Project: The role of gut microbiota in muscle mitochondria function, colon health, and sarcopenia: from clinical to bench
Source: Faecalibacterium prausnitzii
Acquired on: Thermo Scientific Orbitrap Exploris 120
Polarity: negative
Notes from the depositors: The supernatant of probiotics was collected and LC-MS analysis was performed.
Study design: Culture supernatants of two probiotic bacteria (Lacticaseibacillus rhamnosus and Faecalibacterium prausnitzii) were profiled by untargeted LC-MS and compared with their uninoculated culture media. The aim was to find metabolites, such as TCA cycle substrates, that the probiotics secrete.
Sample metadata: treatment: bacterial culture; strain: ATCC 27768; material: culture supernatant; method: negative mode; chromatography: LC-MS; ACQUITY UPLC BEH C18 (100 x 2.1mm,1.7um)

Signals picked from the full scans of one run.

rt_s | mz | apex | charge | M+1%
225 | 722.3 | 3.0e6 | 1 | 38
227 | 117.0 | 1.2e8 | 1 | 4
227 | 73.0 | 1.4e7 | - | -
227 | 746.4 | 7.1e6 | 1 | 50
227 | 188.1 | 6.8e6 | - | -
227 | 524.2 | 6.4e6 | 1 | 24
227 | 319.1 | 6.1e6 | 1 | 13
227 | 99.0 | 3.1e6 | - | -
227 | 459.1 | 5.2e6 | 1 | 23
227 | 519.2 | 3.8e6 | 1 | 25
228 | 159.0 | 5.5e7 | 1 | 8
228 | 316.1 | 1.7e7 | 1 | 11
228 | 242.1 | 9.3e6 | - | -
228 | 342.1 | 3.6e6 | - | -
228 | 658.2 | 3.3e6 | 1 | 25
229 | 328.1 | 6.2e6 | - | -
229 | 232.0 | 5.1e6 | - | -
229 | 332.1 | 3.9e6 | 1 | 11
229 | 147.0 | 2.3e7 | - | -
230 | 341.1 | 2.4e7 | - | -
230 | 161.0 | 2.4e7 | 1 | 7
230 | 179.1 | 2.1e7 | - | -
230 | 174.0 | 1.4e7 | - | -
230 | 683.2 | 1.2e7 | 1 | 27
230 | 239.1 | 5.3e6 | - | -
230 | 716.3 | 3.4e6 | 1 | 36
230 | 505.2 | 3.2e6 | 1 | 22
231 | 576.2 | 1.4e7 | 1 | 27
231 | 359.2 | 1.3e7 | 1 | 18
231 | 556.2 | 6.5e6 | 1 | 20
231 | 221.1 | 4.6e6 | 1 | 12
231 | 433.2 | 3.9e6 | 1 | 17
231 | 257.1 | 1.2e8 | 1 | 11
231 | 488.2 | 5.2e7 | 1 | 22
231 | 405.2 | 2.3e7 | 1 | 15
231 | 214.0 | 1.0e7 | - | -
231 | 227.1 | 6.6e6 | 1 | 12
231 | 599.2 | 4.1e6 | - | -
231 | 314.1 | 3.1e6 | - | -
232 | 146.0 | 1.9e8 | - | -
232 | 243.1 | 1.6e8 | 1 | 10
232 | 685.3 | 1.2e7 | 1 | 33
232 | 128.0 | 1.1e7 | - | -
232 | 685.8 | 9.8e6 | - | -
232 | 261.1 | 5.8e6 | 1 | 8
232 | 102.1 | 5.4e6 | - | -
232 | 315.1 | 3.7e6 | - | -
232 | 207.1 | 3.7e6 | - | -
232 | 229.0 | 3.1e6 | - | -
233 | 483.3 | 3.1e6 | - | -
233 | 585.2 | 4.8e6 | 1 | 25
233 | 611.2 | 3.4e6 | 1 | 28
234 | 133.0 | 7.1e7 | 1 | 5
234 | 247.1 | 1.4e7 | 1 | 11
234 | 115.0 | 6.3e6 | - | -
234 | 231.1 | 4.5e6 | - | -
235 | 401.1 | 1.2e8 | 1 | 16
235 | 132.0 | 6.0e7 | - | -
235 | 474.1 | 5.2e7 | 1 | 19
235 | 560.3 | 6.4e6 | 1 | 26
235 | 163.0 | 8.2e6 | - | -
235 | 523.3 | 3.1e6 | - | -
236 | 386.2 | 4.8e6 | - | -
237 | 499.2 | 3.2e7 | 1 | 24
237 | 432.7 | 4.1e6 | 1 | 16
237 | 594.3 | 4.3e7 | 1 | 27
237 | 346.1 | 4.6e6 | 1 | 10
238 | 256.1 | 1.7e7 | - | -
238 | 566.8 | 8.2e6 | 1 | 23
238 | 567.3 | 5.3e6 | 1 | 10
239 | 217.1 | 2.0e7 | 1 | 9
239 | 405.2 | 1.4e7 | 1 | 18
239 | 533.2 | 1.3e7 | 1 | 23
239 | 588.2 | 7.3e6 | 1 | 25
240 | 580.3 | 9.7e6 | 1 | 31
240 | 233.1 | 8.7e6 | 1 | 10
241 | 334.1 | 7.1e6 | 1 | 13
241 | 488.2 | 7.1e6 | 1 | 20
241 | 243.1 | 5.0e6 | - | -
241 | 203.1 | 7.1e6 | 1 | 7
241 | 323.0 | 5.7e6 | 1 | 9
242 | 387.2 | 3.9e6 | - | -
243 | 219.1 | 5.8e6 | 1 | 7
243 | 388.2 | 3.2e6 | 1 | 16
243 | 574.3 | 3.8e6 | 1 | 23
244 | 533.2 | 1.3e7 | 1 | 23
244 | 416.1 | 1.3e7 | 1 | 18
244 | 559.2 | 5.3e6 | 1 | 21
245 | 223.0 | 3.5e6 | 1 | 8
246 | 514.1 | 5.1e6 | 1 | 19
247 | 97.0 | 4.9e7 | 1 | 1
247 | 194.9 | 4.2e7 | - | -
247 | 196.9 | 3.8e6 | - | -
248 | 307.0 | 3.6e6 | 1 | 6
249 | 191.0 | 1.0e7 | - | -
249 | 209.0 | 6.3e6 | 1 | 6
249 | 190.0 | 3.9e6 | - | -
249 | 475.2 | 3.4e6 | 1 | 22
250 | 171.0 | 2.2e7 | 1 | 3
250 | 343.0 | 5.4e6 | 1 | 11
250 | 277.0 | 4.4e6 | 1 | 9
251 | 322.0 | 3.1e6 | - | -
252 | 173.0 | 4.9e7 | 1 | 7
252 | 129.0 | 2.6e7 | - | -
252 | 85.0 | 9.6e6 | 1 | 5
252 | 111.0 | 6.9e6 | 1 | 5
253 | 327.1 | 8.5e6 | 1 | 7
253 | 655.3 | 8.2e6 | 1 | 33
253 | 216.1 | 4.7e6 | 1 | 10
254 | 549.2 | 3.8e6 | 1 | 21
254 | 362.1 | 3.3e6 | 1 | 11
255 | 516.2 | 4.9e6 | 1 | 22
255 | 476.2 | 3.4e6 | 1 | 20
257 | 175.0 | 3.7e7 | 1 | 7
257 | 157.0 | 1.2e7 | 1 | 6
257 | 575.2 | 8.5e6 | 1 | 25
257 | 441.7 | 3.7e6 | 1 | 12
257 | 618.3 | 3.5e6 | 1 | 30
258 | 275.1 | 6.5e6 | 1 | 13
259 | 504.1 | 1.0e7 | 1 | 19
259 | 566.8 | 6.5e6 | 1 | 17
259 | 531.2 | 3.2e6 | 1 | 24
259 | 546.7 | 1.3e7 | 1 | 19
259 | 547.2 | 7.9e6 | 1 | 8
260 | 205.0 | 1.3e7 | 1 | 7
260 | 279.0 | 3.4e6 | - | -
261 | 259.0 | 1.0e7 | - | -
261 | 274.1 | 3.2e6 | - | -
262 | 191.0 | 1.6e8 | 1 | 8
262 | 173.0 | 8.8e6 | 1 | 6
263 | 111.0 | 1.8e7 | 1 | 5
264 | 297.0 | 4.6e6 | 1 | 9
265 | 97.0 | 3.4e7 | - | -
265 | 176.9 | 9.4e6 | - | -
265 | 194.9 | 7.7e6 | - | -
265 | 79.0 | 7.5e6 | - | -
267 | 547.2 | 6.1e6 | 1 | 18
267 | 547.7 | 3.6e6 | 1 | 8
269 | 375.1 | 5.6e6 | 1 | 15
269 | 504.1 | 1.3e7 | 1 | 23
269 | 259.0 | 1.2e7 | 1 | 6
269 | 506.2 | 1.1e7 | 1 | 21
270 | 191.0 | 8.9e7 | - | -
271 | 336.1 | 9.3e6 | 1 | 8
271 | 673.3 | 8.5e6 | 1 | 29
275 | 550.2 | 3.1e6 | 1 | 18
275 | 423.2 | 4.2e6 | 1 | 13
276 | 443.6 | 3.4e6 | 1 | 12
277 | 503.2 | 3.8e6 | 1 | 19
280 | 191.0 | 8.6e7 | - | -
281 | 578.7 | 4.0e6 | 1 | 18
288 | 307.2 | 7.8e6 | 1 | 13
289 | 173.1 | 5.7e7 | 1 | 7
289 | 131.1 | 1.0e7 | - | -
289 | 521.3 | 3.5e6 | 1 | 22
292 | 89.0 | 8.3e6 | - | -
293 | 145.1 | 1.7e8 | 1 | 7
303 | 191.0 | 4.4e7 | - | -
308 | 191.0 | 4.7e7 | 1 | 7
308 | 111.0 | 5.1e6 | - | -
